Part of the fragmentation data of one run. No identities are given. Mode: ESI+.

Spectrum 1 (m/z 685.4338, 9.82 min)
216.9214: 1
685.4340: 100

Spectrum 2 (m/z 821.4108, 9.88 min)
216.9261: 7
226.9496: 6
685.3030: 7
685.4291: 100
686.3100: 5
686.4325: 46
687.4360: 11
688.4457: 4

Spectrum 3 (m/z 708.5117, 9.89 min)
200.9502: 19
226.9489: 14
439.2017: 17
495.2614: 87
496.2568: 23
551.3281: 100
552.3245: 47
607.3860: 56
608.3818: 31
663.4513: 46

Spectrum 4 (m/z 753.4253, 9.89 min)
158.9658: 7
216.9236: 27
226.9495: 24
294.9323: 7
685.4259: 100
686.3223: 8
686.4405: 68
687.3807: 8
687.4462: 22
688.4887: 7

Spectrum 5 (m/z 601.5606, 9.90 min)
134.9975: 3
158.9634: 8
200.9517: 16
216.9248: 3
226.9542: 14
270.9900: 4
326.8979: 3
598.6120: 4
599.6337: 3
601.5630: 100

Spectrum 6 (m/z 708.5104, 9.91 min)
200.9520: 35
495.2620: 85
496.2652: 27
551.2552: 22
551.3215: 100
552.3300: 34
607.3917: 70
608.3910: 34
663.4466: 29
664.4577: 20

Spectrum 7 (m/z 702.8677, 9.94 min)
158.9640: 28
200.9579: 12
226.9503: 100
227.9522: 7
287.1914: 7
294.9445: 11
327.2333: 7
362.9265: 11
569.4539: 11
700.5947: 4

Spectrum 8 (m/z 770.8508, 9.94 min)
158.9625: 20
226.9500: 100
227.9591: 6
294.9395: 10
327.2168: 5
362.9290: 15
430.9202: 14
569.4425: 15
632.5490: 6
701.5082: 6

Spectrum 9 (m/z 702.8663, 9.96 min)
135.0022: 5
158.9622: 27
216.9273: 4
226.9498: 100
294.9359: 8
327.2245: 8
362.9285: 12
419.2504: 8
430.9135: 6
569.4545: 7

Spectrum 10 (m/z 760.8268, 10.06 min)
158.9637: 26
184.0744: 20
200.9541: 10
216.9201: 47
218.9181: 20
226.9513: 100
294.9265: 10
352.9059: 13
419.2538: 8
420.8921: 8

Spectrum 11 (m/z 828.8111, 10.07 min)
158.9653: 31
216.9223: 48
218.9189: 27
226.9494: 100
294.9343: 13
352.9048: 24
353.9038: 10
362.9238: 15
419.2490: 11
420.8802: 23

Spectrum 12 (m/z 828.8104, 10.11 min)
158.9628: 15
200.9444: 12
216.9170: 38
218.9157: 10
226.9521: 100
301.1441: 9
352.8850: 13
362.9226: 11
422.8853: 12
780.5401: 10

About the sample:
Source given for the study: animalia
Mass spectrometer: maXis
Preparation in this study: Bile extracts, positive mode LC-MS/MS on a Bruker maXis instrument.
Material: bile
Method: positive mode LC-MS/MS, maXis
Study: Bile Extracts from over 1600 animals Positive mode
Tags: Bile Acids, Animals, Bile Salts
